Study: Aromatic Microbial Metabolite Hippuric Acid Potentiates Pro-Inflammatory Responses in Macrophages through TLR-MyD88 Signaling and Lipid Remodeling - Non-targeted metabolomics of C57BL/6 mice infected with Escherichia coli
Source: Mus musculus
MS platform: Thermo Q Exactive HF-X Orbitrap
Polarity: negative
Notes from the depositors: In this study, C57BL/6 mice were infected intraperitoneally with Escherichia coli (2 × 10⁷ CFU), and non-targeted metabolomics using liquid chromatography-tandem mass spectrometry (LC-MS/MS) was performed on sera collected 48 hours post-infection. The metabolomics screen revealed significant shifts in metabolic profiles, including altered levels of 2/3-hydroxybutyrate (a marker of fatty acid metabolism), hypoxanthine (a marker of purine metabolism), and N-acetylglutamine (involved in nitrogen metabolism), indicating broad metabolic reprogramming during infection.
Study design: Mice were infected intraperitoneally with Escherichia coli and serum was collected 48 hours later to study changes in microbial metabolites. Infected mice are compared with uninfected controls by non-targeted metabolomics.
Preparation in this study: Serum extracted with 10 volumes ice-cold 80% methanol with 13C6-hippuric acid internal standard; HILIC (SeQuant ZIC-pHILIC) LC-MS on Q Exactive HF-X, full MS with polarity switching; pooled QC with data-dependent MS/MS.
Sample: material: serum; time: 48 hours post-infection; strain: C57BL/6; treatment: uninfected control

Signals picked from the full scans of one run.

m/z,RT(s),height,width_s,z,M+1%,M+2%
275.2021,78,3.6e6,9,-,-,-
249.1864,78,3.1e6,10,-,-,-
299.2592,78,3.0e6,9,-,-,-
195.1391,78,2.9e6,11,2,26,-
321.2436,78,2.8e6,6,-,-,-
231.1680,78,2.8e6,7,2,29,-
345.2436,78,2.5e6,6,-,-,-
70.8175,78,2.4e6,9,-,-,-
239.2018,78,2.4e6,11,-,-,-
232.1759,78,2.0e6,9,-,-,-
391.2856,78,2.0e6,8,-,-,-
267.1968,78,1.7e6,10,-,-,-
70.5638,78,1.7e6,8,-,-,-
344.1538,78,1.6e6,9,-,-,-
70.5645,78,1.4e6,8,-,-,-
70.0600,78,1.3e6,8,-,-,-
282.2430,78,1.2e6,9,-,-,-
279.8807,78,1.2e6,10,-,-,-
254.0503,78,1.2e6,7,-,-,-
563.5050,78,1.2e6,8,-,-,-
393.3014,78,1.2e6,9,-,-,-
282.6267,78,1.0e6,9,-,-,-
280.5966,78,9.8e5,7,-,-,-
256.4242,78,9.1e5,7,-,-,-
463.3437,78,9.0e5,9,-,-,-
81.8099,78,8.6e5,8,-,-,-
220.1788,78,8.3e5,17,-,-,-
66.9431,78,7.9e5,9,-,-,-
277.8800,78,7.9e5,8,-,-,-
71.0683,78,7.8e5,7,-,-,-
415.2858,78,6.2e5,8,-,-,-
66.7084,78,5.9e5,8,-,-,-
75.8092,78,4.4e5,8,-,-,-
513.2888,78,4.4e5,8,-,-,-
221.1548,80,2.0e6,11,-,-,-
215.1654,80,1.7e6,7,-,-,-
335.2231,80,1.7e6,11,-,-,-
247.1706,80,1.5e6,7,-,-,-
182.1312,80,1.4e6,7,-,-,-
515.3049,80,1.4e6,7,-,-,-
194.1313,80,1.1e6,7,-,-,-
583.2569,80,1.0e6,9,-,-,-
325.2175,80,8.2e5,9,-,-,-
207.1391,80,8.2e5,10,-,-,-
265.1448,80,8.1e5,7,-,-,-
327.2545,80,7.6e5,13,-,-,-
347.2594,80,6.9e5,12,-,-,-
70.0606,80,6.8e5,8,-,-,-
69.3058,80,6.2e5,8,-,-,-
211.1705,81,3.9e6,8,-,-,-
213.1862,81,3.3e6,8,1,12,-
251.1291,81,2.1e6,11,-,-,-
293.2125,81,1.7e6,7,-,-,-
223.1342,81,1.3e6,6,-,-,-
255.2014,81,1.3e6,10,-,-,-
265.1811,81,1.1e6,7,-,-,-
163.1128,81,1.0e6,56,-,-,-
365.2699,81,9.9e5,9,-,-,-
363.2544,81,8.4e5,6,-,-,-
219.1678,81,7.7e5,10,-,-,-
209.1184,82,3.3e6,6,-,-,-
313.2387,82,2.8e6,10,-,-,-
187.1340,82,2.5e6,7,-,-,-
213.1497,82,2.4e6,8,-,-,-
545.3162,82,2.3e6,8,-,-,-
240.1607,82,1.7e6,6,-,-,-
429.3743,82,1.5e6,4,-,-,-
266.1400,82,1.4e6,6,-,-,-
391.1766,82,1.4e6,6,-,-,-
279.1956,82,1.2e6,11,-,-,-
494.2586,82,1.1e6,4,-,-,-
339.2542,82,9.9e5,7,-,-,-
315.2542,82,8.9e5,6,-,-,-
185.1547,82,7.9e5,16,-,-,-
254.1765,82,7.1e5,3,-,-,-
263.1653,82,6.2e5,10,-,-,-
293.2484,82,6.1e5,7,-,-,-
252.1609,82,5.7e5,7,-,-,-
273.2152,82,5.7e5,6,-,-,-
183.1391,83,2.8e6,7,-,-,-
347.2104,83,2.6e6,6,2,55,-
531.3003,83,2.5e6,12,1,32,-
269.2126,83,2.4e6,17,1,22,-
169.1235,83,2.4e6,8,-,-,-
179.0914,83,2.0e6,6,-,-,-
455.3172,83,2.0e6,9,-,-,-
185.1183,83,1.4e6,6,-,-,-
377.1607,83,1.3e6,7,-,-,-
429.3012,83,1.3e6,21,-,-,-
510.2536,83,1.2e6,19,1,33,-
157.0869,83,1.1e6,10,-,-,-
337.2388,83,1.0e6,16,-,-,-
226.1450,83,6.7e5,9,-,-,-
449.3278,83,5.5e5,8,-,-,-
165.0408,84,2.2e6,18,-,-,-
243.1968,84,1.5e6,10,-,-,-
168.1156,84,1.1e6,8,-,-,-
345.2073,84,1.1e6,9,-,-,-
167.1078,84,1.1e6,8,-,-,-
180.0992,84,5.0e5,7,-,-,-
270.1714,84,4.5e5,6,-,-,-
471.3482,84,3.8e5,9,-,-,-
199.1341,84,3.6e5,6,-,-,-
221.1184,84,2.7e5,15,-,-,-
157.1233,85,3.4e6,160,-,-,-
171.1390,85,3.1e6,21,1,15,-
514.2754,85,2.1e6,7,-,-,-
291.1966,85,1.9e6,18,1,18,-
221.0820,85,8.8e5,6,-,-,-
156.1155,85,7.8e5,12,-,-,-
868.5708,85,6.7e5,19,-,-,-
871.5918,85,5.6e5,13,-,-,-
183.1027,85,4.4e5,35,-,-,-
265.1082,85,4.1e5,17,-,-,-
842.5574,86,3.4e6,20,1,46,-
846.5889,86,2.6e6,21,1,60,21
515.2692,86,2.3e6,25,1,30,-
866.5573,86,2.2e6,18,1,50,-
349.2386,86,1.4e6,19,1,37,-
271.1919,86,7.3e5,8,-,-,-
165.0920,86,6.6e5,11,-,-,-
325.2386,86,6.5e5,18,-,-,-
840.5413,86,6.2e5,19,-,-,-
213.0154,86,5.0e5,25,-,-,-
124.5751,86,4.8e5,18,-,-,-
359.1877,86,4.8e5,15,-,-,-
375.2908,86,4.7e5,13,-,-,-
336.3274,86,4.5e5,10,-,-,-
265.7191,86,3.9e5,9,-,-,-
473.2829,86,3.0e5,8,-,-,-
249.1133,86,2.4e5,4,-,-,-
155.1077,87,2.7e6,18,-,-,-
844.5735,87,1.9e6,21,-,-,-
279.1240,87,1.7e6,8,-,-,-
471.3121,87,7.3e5,20,-,-,-
756.5559,87,7.0e5,15,-,-,-
211.1340,87,4.6e5,12,-,-,-
554.3164,87,3.8e5,16,-,-,-
230.1602,87,3.3e5,12,-,-,-
139.0229,87,2.5e5,16,-,-,-
892.5731,87,2.5e5,10,-,-,-
311.2230,89,1.9e6,17,-,-,-
239.0598,89,1.7e6,22,-,-,-
457.3328,89,1.4e6,21,-,-,-
200.1293,89,1.2e6,8,-,-,-
223.0285,89,1.2e6,20,-,-,-
484.2743,89,1.1e6,17,1,36,-
697.4827,89,9.5e5,17,-,-,-
124.5737,89,5.7e5,20,-,-,-
323.2229,89,5.1e5,17,-,-,-
445.2960,89,5.0e5,10,-,-,-
239.1290,89,4.7e5,25,-,-,-
894.5885,89,4.7e5,19,-,-,-
161.1077,89,4.6e5,15,-,-,-
816.5416,89,4.0e5,20,-,-,-
299.1866,89,3.8e5,18,-,-,-
158.1267,89,3.7e5,17,-,-,-
373.0452,89,3.4e5,7,-,-,-
284.2579,89,2.7e5,11,-,-,-
389.2700,90,2.4e6,19,1,23,-
361.2023,90,1.8e6,18,-,-,-
333.2074,90,4.5e5,22,-,-,-
349.0025,90,4.1e5,15,-,-,-
501.2993,90,4.1e5,20,-,-,-
485.2909,90,2.7e5,9,-,-,-
450.3673,90,2.3e5,8,-,-,-
619.2899,91,2.0e6,20,-,-,-
282.2484,91,6.5e5,7,-,-,-
561.3107,91,6.0e5,7,-,-,-
431.3168,91,4.0e5,17,-,-,-
154.0999,92,1.5e6,18,2,23,-
309.2073,92,1.5e6,18,-,-,-
159.1026,92,1.2e6,20,-,-,-
148.0999,92,8.5e5,21,-,-,-
845.5764,92,8.2e5,22,-,-,-
458.3364,92,5.1e5,21,-,-,-
297.1529,92,4.1e5,8,-,-,-
369.2285,92,4.1e5,12,-,-,-
299.0264,92,4.0e5,20,-,-,-
297.1711,92,4.0e5,20,-,-,-
144.1110,92,3.6e5,21,-,-,-
281.2106,92,3.3e5,11,-,-,-
544.2695,92,3.1e5,17,-,-,-
296.1637,93,7.8e5,16,-,-,-
333.0076,94,5.4e5,16,-,-,-
155.6094,94,4.4e5,15,-,-,-
568.2687,94,3.3e5,19,-,-,-
870.5887,95,9.6e5,19,-,-,-
155.0713,95,6.6e5,25,-,-,-
297.2073,96,8.3e5,19,-,-,-
249.1499,96,4.7e5,32,-,-,-
128.0701,96,4.2e5,28,-,-,-
337.0391,96,3.8e5,10,-,-,-
841.5447,96,3.5e5,17,-,-,-
270.1712,96,3.3e5,6,-,-,-
87.8541,96,2.8e5,9,-,-,-
153.0193,97,2.0e6,18,-,-,-
128.0686,97,5.3e5,25,-,-,-
299.2229,97,5.0e5,13,-,-,-
698.4881,97,4.8e5,21,-,-,-
151.0400,97,4.4e5,15,-,-,-
385.1870,97,4.0e5,10,-,-,-
699.4965,97,3.9e5,19,-,-,-
487.3066,97,3.8e5,12,-,-,-
269.1396,97,3.7e5,30,-,-,-
671.4669,97,3.2e5,9,-,-,-
167.0576,97,3.1e5,19,-,-,-
535.4738,97,3.1e5,4,-,-,-
296.6655,97,2.5e5,9,-,-,-
92.9489,97,2.4e5,17,-,-,-
514.3789,99,7.6e5,18,-,-,-
205.1598,99,7.3e5,36,-,-,-
107.0502,99,6.5e5,27,-,-,-
169.0870,99,5.9e5,18,-,-,-
757.5593,99,3.6e5,9,-,-,-
255.2665,99,3.0e5,16,-,-,-
285.2072,100,1.8e6,18,1,21,-
295.1915,100,5.9e5,17,-,-,-
99.0451,100,5.7e5,22,-,-,-
473.3274,100,5.6e5,17,-,-,-
128.0352,100,4.0e5,24,-,-,-
135.9709,100,3.9e5,25,-,-,-
241.1083,100,3.8e5,18,-,-,-
68.9957,100,3.4e5,22,-,-,-
307.1666,100,2.4e5,13,-,-,-
763.5622,101,8.0e5,10,1,36,-
620.2933,101,7.0e5,20,-,-,-
363.2180,101,6.9e5,16,-,-,-
514.1932,101,6.7e5,21,-,-,-
142.6015,101,5.6e5,20,-,-,-
186.1135,101,4.7e5,19,-,-,-
225.1133,101,4.1e5,22,-,-,-
85.9996,101,2.9e5,15,-,-,-
514.2668,102,3.7e6,22,-,-,-
173.9947,102,3.2e6,19,-,-,-
174.9872,102,2.6e6,18,-,-,-
128.8232,102,1.3e6,19,-,-,-
517.6977,102,4.7e5,13,-,-,-
113.0607,102,4.5e5,19,-,-,-
301.1661,102,3.5e5,19,-,-,-
472.3149,102,3.3e5,9,-,-,-
872.6013,102,2.2e5,12,-,-,-
312.2263,102,2.1e5,8,-,-,-
152.9957,103,1.2e6,7,-,-,-
203.0020,103,5.9e5,15,-,-,-
514.3264,103,5.5e5,15,-,-,-
393.2922,103,5.2e5,17,-,-,-
307.1917,103,4.8e5,20,-,-,-
610.3732,103,3.9e5,19,-,-,-
229.1446,103,3.7e5,21,-,-,-
295.1556,103,3.4e5,12,-,-,-
199.1340,103,3.1e5,22,-,-,-
69.8156,103,2.3e5,6,-,-,-
514.3027,104,3.6e6,17,1,29,-
142.0998,104,2.4e6,15,-,-,-
498.2632,104,6.1e5,18,-,-,-
147.0921,104,5.9e5,22,-,-,-
256.6388,104,4.4e5,17,-,-,-
598.3738,104,4.2e5,16,-,-,-
177.0920,104,2.5e5,15,-,-,-
185.0819,105,9.5e5,23,-,-,-
514.3202,105,7.5e5,20,-,-,-
439.2735,105,5.9e5,16,-,-,-
153.0921,105,5.1e5,20,-,-,-
311.1865,105,4.8e5,19,-,-,-
87.0087,105,4.4e5,32,-,-,-
215.0926,105,3.8e5,21,-,-,-
595.2897,105,3.8e5,19,-,-,-
436.2833,105,3.5e5,13,-,-,-
518.2967,105,3.2e5,7,-,-,-
480.3102,106,2.4e6,23,1,31,-
566.3257,106,1.8e6,19,-,-,-
496.2820,106,1.1e6,16,1,32,-
453.2820,106,1.0e6,16,-,-,-
242.1188,106,9.7e5,12,-,-,-
521.3445,106,7.5e5,18,-,-,-
331.1917,106,6.5e5,20,-,-,-
171.1027,106,6.1e5,27,-,-,-
502.2945,106,6.0e5,19,-,-,-
141.5937,106,5.0e5,17,-,-,-
608.3584,106,4.5e5,19,-,-,-
526.2851,106,4.4e5,15,-,-,-
483.2424,106,3.9e5,10,-,-,-
146.0910,106,3.5e5,19,-,-,-
166.0511,106,3.2e5,7,-,-,-
566.3465,106,2.9e5,16,-,-,-
264.1606,106,2.4e5,20,-,-,-
128.5740,108,3.4e6,19,-,-,-
478.2945,108,2.7e6,17,1,21,-
152.9957,108,2.2e6,4,-,-,-
462.2714,108,8.6e5,11,-,-,-
182.0459,108,6.4e5,25,-,-,-
174.9956,108,6.0e5,12,-,-,-
544.3418,108,5.1e5,17,-,-,-
173.9908,108,4.1e5,14,-,-,-
146.0924,108,3.2e5,14,-,-,-
117.0556,108,2.0e5,6,-,-,-
78.9590,109,3.5e6,9,-,-,-
492.3102,109,3.0e6,17,1,30,-
606.3436,109,2.5e6,19,1,39,-
283.1915,109,1.8e6,17,-,-,-
508.2595,109,9.9e5,17,-,-,-
500.2694,109,8.2e5,18,1,40,-
540.3102,109,7.0e5,12,-,-,-
536.2794,109,5.2e5,16,-,-,-
407.0070,109,3.9e5,11,-,-,-
451.2831,109,3.9e5,11,-,-,-
139.0764,109,3.1e5,16,-,-,-
542.3258,110,3.6e6,18,1,30,-
483.2523,110,3.3e6,18,1,49,-
180.0193,110,3.0e6,12,-,-,-
141.0921,110,3.0e6,15,-,-,-
520.3414,110,2.6e6,17,-,-,-
490.2942,110,2.0e6,13,1,23,-
345.2073,110,1.9e6,20,1,35,-
507.2518,110,1.3e6,20,-,-,-
455.2207,110,1.2e6,11,-,-,-
514.2555,110,1.2e6,15,-,-,-
109.0294,110,1.1e6,9,-,-,-
271.1918,110,1.0e6,14,-,-,-
550.3160,110,9.1e5,17,1,46,-
76.9700,110,8.7e5,13,-,-,-
423.2523,110,8.5e5,12,-,-,-
567.3297,110,8.5e5,16,-,-,-
494.2657,110,7.6e5,14,-,-,-
163.0400,110,5.7e5,17,-,-,-
574.3161,110,5.4e5,9,-,-,-
508.3416,110,5.4e5,13,-,-,-
151.0165,110,4.9e5,17,-,-,-
447.2886,110,4.4e5,20,-,-,-
196.0252,110,3.9e5,35,-,-,-
297.2799,110,3.7e5,12,-,-,-
79.9573,110,3.2e5,22,-,-,-
153.0739,110,2.6e5,8,-,-,-
109.3183,110,2.5e5,11,-,-,-
461.2688,111,3.3e6,17,-,-,-
492.2504,111,1.6e6,12,1,25,-
570.3416,111,1.3e6,14,-,-,-
135.0920,111,1.0e6,10,-,-,-
125.0009,111,1.0e6,14,-,-,-
281.2412,111,8.8e5,12,-,-,-
154.0873,111,6.9e5,25,-,-,-
568.3628,111,6.1e5,18,-,-,-
451.2471,111,5.0e5,12,-,-,-
562.3152,111,4.5e5,13,-,-,-
305.1430,111,4.5e5,11,-,-,-
491.2421,111,3.8e5,10,-,-,-
108.3114,111,3.8e5,13,-,-,-
449.2676,111,3.8e5,16,-,-,-
928.5714,111,3.6e5,6,-,-,-
391.1767,111,3.3e5,11,-,-,-
108.8144,111,3.1e5,11,-,-,-
108.8152,111,2.8e5,8,-,-,-
506.3260,111,2.5e5,13,-,-,-
210.1626,111,2.3e5,9,-,-,-
115.0399,112,3.0e6,3,-,-,-
602.3109,112,1.7e6,17,1,34,-
264.6362,112,1.2e6,9,2,42,-
281.1759,112,8.1e5,13,-,-,-
564.3315,112,8.1e5,13,-,-,-
139.0829,112,8.0e5,11,-,-,-
145.0829,112,7.4e5,12,-,-,-
267.1240,112,7.1e5,11,-,-,-
139.0846,112,7.1e5,10,-,-,-
140.0842,112,6.7e5,9,-,-,-
365.2333,112,6.7e5,12,-,-,-
145.0847,112,6.7e5,12,-,-,-
443.2573,112,6.3e5,9,-,-,-
137.0008,112,5.4e5,11,-,-,-
102.3102,112,5.0e5,14,-,-,-
102.3112,112,4.9e5,12,-,-,-
179.0115,112,4.8e5,17,-,-,-
137.0242,112,4.6e5,13,-,-,-
108.3103,112,4.6e5,14,-,-,-
67.1488,112,3.5e5,18,-,-,-
265.1445,112,3.3e5,12,-,-,-
421.2729,112,2.7e5,7,-,-,-
419.2574,113,1.3e6,14,1,30,-
540.3313,113,1.2e6,11,-,-,-
164.0353,113,7.1e5,9,-,-,-
281.2579,113,5.8e5,9,-,-,-
606.3312,113,5.7e5,7,-,-,-
538.3151,113,4.3e5,7,-,-,-
158.1267,113,4.3e5,27,-,-,-
181.0272,113,3.7e5,12,-,-,-
284.1949,113,3.6e5,17,-,-,-
465.3224,113,3.5e5,7,-,-,-
178.5811,113,3.5e5,7,-,-,-
542.3466,113,3.5e5,8,-,-,-
503.3025,113,3.2e5,9,-,-,-
363.2311,113,3.1e5,8,-,-,-
247.1705,113,2.8e5,9,-,-,-
67.1493,113,2.7e5,14,-,-,-
172.0980,114,3.2e6,13,1,10,-
134.0842,114,1.7e6,7,-,-,-
165.0556,114,1.6e6,7,-,-,-
554.3109,114,1.5e6,11,1,36,37
309.1709,114,8.1e5,8,-,-,-
415.1979,114,8.0e5,8,-,-,-
265.1811,114,6.1e5,8,-,-,-
